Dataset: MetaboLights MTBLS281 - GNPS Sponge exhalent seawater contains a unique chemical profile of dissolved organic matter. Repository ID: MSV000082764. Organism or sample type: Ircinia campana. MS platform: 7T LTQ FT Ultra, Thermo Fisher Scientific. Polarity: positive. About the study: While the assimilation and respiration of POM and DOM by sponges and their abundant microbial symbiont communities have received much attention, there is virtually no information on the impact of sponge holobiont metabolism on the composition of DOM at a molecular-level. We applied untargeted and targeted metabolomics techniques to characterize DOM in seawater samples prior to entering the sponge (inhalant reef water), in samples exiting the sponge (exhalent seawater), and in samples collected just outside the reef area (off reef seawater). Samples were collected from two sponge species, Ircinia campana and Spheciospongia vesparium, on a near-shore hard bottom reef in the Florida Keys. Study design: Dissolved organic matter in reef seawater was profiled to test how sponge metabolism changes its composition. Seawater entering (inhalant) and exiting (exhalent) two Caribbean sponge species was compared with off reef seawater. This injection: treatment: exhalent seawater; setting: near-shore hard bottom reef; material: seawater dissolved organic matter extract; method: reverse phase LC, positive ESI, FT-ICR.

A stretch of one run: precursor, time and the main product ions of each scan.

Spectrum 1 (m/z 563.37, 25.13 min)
- Very strong (70-100%): 419.146; 545.139
- Strong (30-70%): 360.056; 483.827; 504.190; 505.201; 506.302; 507.159; 527.100; 535.132; 544.315
- Medium (10-30%): 227.100; 272.261; 346.403; 352.212; 386.271; 403.280; 415.416; 416.295; 418.081; 424.235; 431.235; 436.425; 447.533; 467.464; 480.251; 486.958; 489.174; 501.466; 516.837; 517.395; 521.131; 532.018; 546.279; 547.735; 554.197

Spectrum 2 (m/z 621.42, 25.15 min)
- Very strong (70-100%): 603.161
- Strong (30-70%): 449.540; 579.368; 593.254; 604.298
- Medium (10-30%): 285.217; 309.715; 322.918; 351.366; 355.156; 371.239; 437.303; 446.506; 447.354; 451.133; 469.074; 481.935; 487.479; 505.437; 506.427; 531.317; 535.073; 536.496; 539.959; 541.222; 562.095; 563.469; 564.227; 576.501; 585.516; 586.150; 589.135; 590.371; 593.901
- Weak (0-10%): 319.116; 588.374

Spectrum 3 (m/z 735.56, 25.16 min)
- Very strong (70-100%): 329.923; 698.963
- Strong (30-70%): 273.986; 402.250; 527.228; 655.966; 667.221; 681.498; 688.841; 697.200; 700.359; 703.313; 708.225; 717.296; 717.800
- Medium (10-30%): 241.131; 249.138; 351.050; 359.115; 377.147; 388.323; 399.046; 419.120; 427.473; 428.203; 461.365; 539.875; 576.114; 590.360; 645.230; 654.007; 661.295; 673.052; 675.660; 702.455; 718.370

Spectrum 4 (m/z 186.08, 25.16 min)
- Very strong (70-100%): 167.949
- Medium (10-30%): 126.067; 138.064; 143.963
- Weak (0-10%): 97.950; 127.002; 130.107; 139.855; 142.047; 156.040; 171.039

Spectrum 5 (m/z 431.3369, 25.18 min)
- Very strong (70-100%): 413.293
- Medium (10-30%): 371.246; 384.981; 412.656
- Weak (0-10%): 307.175; 311.309; 312.197; 315.230; 334.122; 347.961; 359.244; 372.162; 387.325; 388.209; 395.464; 403.119; 403.934; 411.102; 414.402

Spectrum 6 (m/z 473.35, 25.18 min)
- Very strong (70-100%): 413.184; 431.297; 473.350
- Medium (10-30%): 322.293; 427.337; 437.112; 455.155; 456.208
- Weak (0-10%): 209.196; 310.366; 371.056; 373.243; 391.236; 393.228; 405.074; 416.957; 426.358; 445.104; 446.418; 454.365; 470.431

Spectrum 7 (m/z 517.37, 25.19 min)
- Very strong (70-100%): 499.174
- Strong (30-70%): 457.226
- Medium (10-30%): 271.836; 343.205; 372.212; 398.160; 418.503; 419.390; 454.949; 455.467; 470.928; 472.295; 473.139; 474.188; 481.083; 488.569; 489.128; 500.242
- Weak (0-10%): 250.112; 259.123; 261.211; 275.338; 301.370; 311.158; 334.957; 348.304; 359.425; 381.349; 390.223; 435.116; 437.243; 438.220; 439.052; 449.089; 450.390; 459.197

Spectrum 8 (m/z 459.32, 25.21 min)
- Very strong (70-100%): 441.233
- Medium (10-30%): 208.116; 283.239; 305.843; 319.099; 329.154; 352.878; 388.230; 396.191; 397.245; 400.185; 401.376; 415.166; 416.326; 417.513; 422.932; 441.986
- Weak (0-10%): 174.143; 203.927; 230.203; 249.171; 250.955; 267.310; 272.111; 322.222; 325.061; 355.229; 371.423; 379.282; 390.726; 414.238; 422.284; 428.390; 432.240; 435.739; 444.142

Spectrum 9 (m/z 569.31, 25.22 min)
- Very strong (70-100%): 525.339; 533.290; 551.210
- Strong (30-70%): 526.710; 536.807; 541.017; 542.352
- Medium (10-30%): 211.971; 275.257; 293.054; 323.094; 371.212; 375.236; 416.404; 442.104; 453.226; 463.232; 467.476; 470.451; 487.390; 488.283; 503.148; 507.479; 510.309; 512.255; 513.118; 514.304; 524.116; 528.333; 534.231; 550.049; 552.324
- Weak (0-10%): 301.999; 393.909; 405.079; 447.532

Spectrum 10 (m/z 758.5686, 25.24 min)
- Very strong (70-100%): 740.570; 741.442
- Strong (30-70%): 323.280; 462.170; 472.248; 489.452; 714.392; 739.877
- Medium (10-30%): 229.285; 298.206; 326.306; 393.281; 409.113; 411.128; 431.392; 444.280; 448.778; 463.110; 470.363; 478.991; 522.294; 523.370; 590.744; 598.900; 624.303; 639.402; 645.558; 688.301; 694.422; 704.141; 723.731; 726.736
- Weak (0-10%): 423.279; 441.947; 513.866; 712.866

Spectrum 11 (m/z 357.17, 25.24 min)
- Very strong (70-100%): 301.082
- Strong (30-70%): 339.151
- Medium (10-30%): 314.231; 315.253; 338.174; 340.059
- Weak (0-10%): 161.181; 173.191; 176.967; 200.240; 201.229; 211.242; 226.134; 240.080; 243.267; 258.117; 268.929; 269.999; 274.160; 283.234; 287.165; 296.981; 298.255; 302.284; 310.285; 311.132; 312.294; 313.215; 321.115; 325.097; 328.095; 329.138; 330.067; 341.165; 342.102; 343.422

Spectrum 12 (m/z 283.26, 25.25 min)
- Very strong (70-100%): 265.071
- Medium (10-30%): 225.246; 237.067; 239.108; 240.176; 241.073; 247.252; 255.105; 268.098
- Weak (0-10%): 135.025; 145.081; 149.114; 168.976; 184.157; 185.064; 211.100; 212.117; 213.051; 223.842; 225.971; 233.998; 238.295; 242.088; 251.055; 256.128; 269.168

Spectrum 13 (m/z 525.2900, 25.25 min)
- Very strong (70-100%): 525.291
- Strong (30-70%): 507.121
- Medium (10-30%): 335.383; 351.270; 355.120; 357.310; 418.152; 441.145; 464.144; 467.337; 481.333; 482.191; 496.340; 508.082
- Weak (0-10%): 211.987; 247.245; 260.060; 288.821; 301.078; 314.307; 338.117; 367.209; 371.142; 382.472; 400.473; 419.673; 424.127; 437.918; 453.227; 454.267; 461.379; 479.014; 489.671; 502.204; 506.331; 509.532

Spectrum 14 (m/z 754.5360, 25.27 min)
- Very strong (70-100%): 695.340
- Strong (30-70%): 571.450
- Weak (0-10%): 710.158; 726.772; 735.965; 736.538

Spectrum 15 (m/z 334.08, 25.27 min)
- Very strong (70-100%): 316.130
- Strong (30-70%): 288.060; 306.197; 315.173
- Medium (10-30%): 270.317; 271.945; 273.246; 274.121; 276.228; 286.962; 288.941; 290.202; 305.193; 317.073

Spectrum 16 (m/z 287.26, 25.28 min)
- Very strong (70-100%): 269.091
- Strong (30-70%): 241.218; 245.124; 259.111; 270.229
- Medium (10-30%): 128.120; 168.018; 186.061; 191.019; 213.159; 218.073; 227.051; 228.215; 231.069; 242.110; 244.310; 255.065; 257.317; 273.334
- Weak (0-10%): 103.055; 145.157; 161.122; 174.863; 177.084; 199.119; 200.236; 202.177; 214.052; 216.151; 218.895; 229.853; 232.264; 245.939; 251.117; 252.944; 272.233

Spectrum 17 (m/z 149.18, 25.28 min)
- Very strong (70-100%): 108.046; 121.080; 130.981
- Strong (30-70%): 107.023
- Medium (10-30%): 93.069; 131.986; 133.168
- Weak (0-10%): 78.885; 117.124

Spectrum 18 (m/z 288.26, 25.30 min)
- Very strong (70-100%): 270.030
- Strong (30-70%): 271.028
- Medium (10-30%): 204.143; 216.190; 223.835; 231.093; 242.168; 243.124; 245.193; 246.057; 247.190; 260.055
- Weak (0-10%): 148.054; 173.980; 176.025; 185.027; 191.027; 201.232; 202.134; 203.082; 210.183; 213.937; 217.212; 227.257; 229.117; 234.226; 244.117; 252.219; 253.156; 257.108; 261.250; 271.754; 286.106

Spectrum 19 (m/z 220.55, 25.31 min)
- Very strong (70-100%): 202.184; 203.123
- Strong (30-70%): 178.019; 204.226
- Medium (10-30%): 137.125; 147.052; 149.145; 151.105; 163.053; 164.110; 174.836; 176.119; 177.039; 179.079; 190.116; 192.016; 193.232; 205.249
- Weak (0-10%): 96.856; 110.031; 125.077; 125.954; 135.984; 159.120; 162.089; 164.947; 174.004; 186.153; 191.197

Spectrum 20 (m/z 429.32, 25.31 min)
- Very strong (70-100%): 411.148; 412.280
- Strong (30-70%): 385.236
- Medium (10-30%): 234.270; 246.233; 270.132; 279.244; 311.217; 345.365; 346.317; 347.258; 367.098; 368.148; 369.170; 371.170; 374.420; 383.147; 383.988; 387.113; 388.027; 397.227; 399.243; 400.971; 402.492
- Weak (0-10%): 217.247; 244.165; 327.719; 340.367; 341.267; 342.153; 351.425; 386.214; 393.307; 397.992; 401.980; 414.961

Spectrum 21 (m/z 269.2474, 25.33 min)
- Very strong (70-100%): 237.097
- Strong (30-70%): 219.169
- Medium (10-30%): 251.109
- Weak (0-10%): 148.980; 185.038; 213.136

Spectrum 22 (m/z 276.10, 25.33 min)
- Very strong (70-100%): 258.079
- Strong (30-70%): 248.044
- Medium (10-30%): 149.960; 175.117; 191.167; 202.177; 216.217; 230.091; 231.150; 233.122; 247.183; 257.227; 261.207
- Weak (0-10%): 134.921; 152.089; 159.997; 167.935; 173.140; 175.934; 178.080; 181.001; 188.851; 190.211; 201.232; 203.110; 204.155; 206.259; 212.205; 214.974; 218.160; 231.972; 234.090; 234.805; 243.898; 246.247; 259.084

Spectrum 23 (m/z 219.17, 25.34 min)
- Very strong (70-100%): 203.088
- Medium (10-30%): 201.054
- Weak (0-10%): 120.985; 122.954; 135.009; 149.191; 161.173; 173.161; 175.175; 178.203; 189.243; 190.979; 202.012; 204.159

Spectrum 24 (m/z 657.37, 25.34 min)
- Very strong (70-100%): 639.321
- Strong (30-70%): 520.980; 588.988; 598.586; 600.139; 625.028
- Medium (10-30%): 229.162; 301.004; 305.243; 317.122; 349.318; 381.186; 387.380; 392.337; 397.202; 402.254; 434.238; 437.064; 438.849; 442.117; 458.328; 459.212; 463.429; 483.535; 500.152; 546.335; 554.875; 578.573; 583.074; 596.171; 601.081; 613.337; 627.843; 629.317; 650.302
- Weak (0-10%): 599.498

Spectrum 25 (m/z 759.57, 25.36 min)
- Very strong (70-100%): 621.601; 741.539
- Strong (30-70%): 255.127; 435.279; 438.502; 515.122; 524.146; 543.440; 632.310; 661.568; 677.065; 701.589; 712.961; 715.366; 723.111; 742.143
- Medium (10-30%): 262.068; 325.275; 375.039; 379.835; 386.199; 408.117; 441.916; 443.278; 484.284; 566.667; 577.305; 590.916; 618.912; 631.336; 646.147; 677.629; 714.859; 716.282; 721.077; 731.338

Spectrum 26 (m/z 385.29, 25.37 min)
- Very strong (70-100%): 367.160
- Strong (30-70%): 338.985
- Medium (10-30%): 149.078; 249.165; 285.246; 311.329; 322.176; 326.142; 327.181; 341.412; 343.099; 349.283; 357.118; 368.211; 375.914
- Weak (0-10%): 133.119; 212.202; 214.910; 231.255; 238.785; 244.272; 253.260; 253.914; 260.307; 273.051; 301.081; 303.092; 306.210; 308.000; 317.117; 340.751; 342.317; 344.141; 353.990; 356.212; 358.182

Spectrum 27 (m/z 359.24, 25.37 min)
- Very strong (70-100%): 341.067
- Medium (10-30%): 203.171; 271.121; 313.124; 314.141; 315.044; 317.130; 323.992; 331.259; 342.045
- Weak (0-10%): 148.053; 162.079; 180.063; 185.172; 190.017; 215.225; 217.218; 233.024; 243.201; 260.275; 280.259; 287.314; 290.232; 295.253; 297.131; 299.187; 300.296; 301.195; 311.389; 319.093; 323.160; 328.308; 331.866; 343.183

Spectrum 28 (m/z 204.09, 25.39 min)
- Very strong (70-100%): 186.036
- Strong (30-70%): 126.015
- Medium (10-30%): 167.932; 176.132
- Weak (0-10%): 134.047; 138.045; 161.087; 163.108; 187.050; 189.060

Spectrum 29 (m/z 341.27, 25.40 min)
- Very strong (70-100%): 323.135
- Strong (30-70%): 313.083
- Medium (10-30%): 174.080; 240.267; 242.292; 281.208; 282.172; 283.189; 295.169; 298.147; 299.287; 305.122; 322.205; 324.148; 326.271
- Weak (0-10%): 151.102; 175.027; 181.085; 183.066; 187.114; 201.107; 229.245; 230.770; 237.124; 239.021; 245.057; 251.162; 253.218; 255.074; 256.068; 278.208; 279.313; 285.269; 296.287; 297.168; 311.093

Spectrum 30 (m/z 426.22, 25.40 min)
- Very strong (70-100%): 365.210
- Strong (30-70%): 366.200
- Medium (10-30%): 408.049
- Weak (0-10%): 281.124; 328.311; 368.303; 369.311; 407.202

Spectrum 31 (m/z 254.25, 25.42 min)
- Very strong (70-100%): 219.154; 237.138
- Medium (10-30%): 149.078; 163.098; 235.982
- Weak (0-10%): 124.981; 128.044; 137.029; 170.059; 177.100; 184.206; 195.095; 198.147; 208.217; 208.958; 226.054

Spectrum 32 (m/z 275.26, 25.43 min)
- Very strong (70-100%): 257.113
- Strong (30-70%): 106.982
- Medium (10-30%): 89.025; 215.087; 218.012; 229.194; 230.149; 231.045; 233.121; 247.200; 258.232
- Weak (0-10%): 165.154; 188.171; 190.152; 192.049; 199.158; 211.014; 213.080; 216.043; 217.110; 219.154; 232.278; 243.146; 245.109; 248.105; 260.178; 261.190

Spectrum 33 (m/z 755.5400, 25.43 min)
- Very strong (70-100%): 696.365
- Medium (10-30%): 653.198; 695.390; 737.275
- Weak (0-10%): 319.098; 344.825; 402.274; 442.988; 446.800; 468.250; 571.457; 618.821; 681.180; 738.337

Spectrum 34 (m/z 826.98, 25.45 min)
- Very strong (70-100%): 491.069; 549.570; 808.000; 809.475
- Strong (30-70%): 252.076; 297.171; 493.951; 501.390; 615.213; 637.262; 699.049; 746.319; 770.210; 783.080; 791.142
- Medium (10-30%): 332.003; 337.330; 404.196; 409.085; 426.086; 449.213; 514.219; 561.028; 600.029; 608.362; 638.546; 681.489; 698.195; 701.208; 707.952; 716.947; 724.530; 759.286; 776.610
- Weak (0-10%): 436.295; 478.386

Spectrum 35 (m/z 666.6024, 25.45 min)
- Very strong (70-100%): 648.051
- Strong (30-70%): 639.257; 649.304
- Medium (10-30%): 261.101; 313.102; 336.243; 373.339; 415.044; 447.395; 527.283; 564.382; 568.165; 607.331; 609.213; 609.845; 620.454; 621.201; 622.560
- Weak (0-10%): 235.125; 304.289; 342.122; 352.215; 360.200; 421.284; 426.263; 460.491; 497.407; 539.293; 541.401; 575.376; 583.267; 584.402; 585.998; 598.757; 621.902; 629.953

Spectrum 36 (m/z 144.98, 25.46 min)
- Very strong (70-100%): 127.010
- Strong (30-70%): 84.919; 98.978
- Medium (10-30%): 103.034; 126.108
- Weak (0-10%): 72.973; 74.088; 97.033; 97.972; 113.080; 113.947; 117.043; 128.082; 129.910

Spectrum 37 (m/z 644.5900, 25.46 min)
- Very strong (70-100%): 627.176
- Strong (30-70%): 601.266; 608.989; 626.163
- Medium (10-30%): 237.835; 256.064; 282.902; 311.165; 355.189; 356.261; 365.100; 371.993; 378.449; 380.310; 394.148; 421.283; 422.297; 475.436; 484.198; 488.578; 498.342; 499.148; 501.884; 518.182; 523.932; 531.035; 547.341; 557.328; 567.217; 576.188; 577.248; 582.486; 597.891; 599.296; 600.577; 602.341

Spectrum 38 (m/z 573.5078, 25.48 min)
- Very strong (70-100%): 555.148
- Strong (30-70%): 493.279; 555.835; 556.386
- Medium (10-30%): 285.164; 287.099; 318.138; 360.333; 370.227; 393.976; 417.133; 421.395; 428.404; 437.249; 439.293; 445.159; 447.043; 449.290; 453.299; 454.150; 457.328; 458.247; 459.266; 489.465; 515.219; 526.946; 530.233; 538.016; 541.076; 542.274; 544.576; 559.394
- Weak (0-10%): 303.305; 363.135; 501.611; 529.666

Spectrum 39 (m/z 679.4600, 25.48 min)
- Very strong (70-100%): 621.110; 661.071
- Strong (30-70%): 347.104; 372.989; 381.369; 389.245; 391.067; 494.827; 549.847; 597.228; 619.121; 622.970; 632.676; 633.289; 636.540; 637.566; 644.427; 652.175; 660.363; 661.900
- Medium (10-30%): 253.280; 282.118; 291.088; 309.092; 467.279; 548.678; 559.279; 560.513; 564.370; 582.661; 590.087; 615.937; 621.997; 647.281; 654.965; 664.752

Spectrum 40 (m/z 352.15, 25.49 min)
- Very strong (70-100%): 334.085
- Strong (30-70%): 291.263; 310.328
- Medium (10-30%): 215.217; 242.287; 245.232; 267.248; 282.164; 283.129; 292.026; 296.099; 304.208; 306.238; 308.105; 309.185; 316.087; 320.109; 324.117; 325.271; 333.229; 335.176
- Weak (0-10%): 204.221; 206.975; 211.054; 212.162; 222.113; 227.284; 229.102; 232.035; 238.197; 260.325; 280.220; 281.201; 284.317; 317.064; 336.238
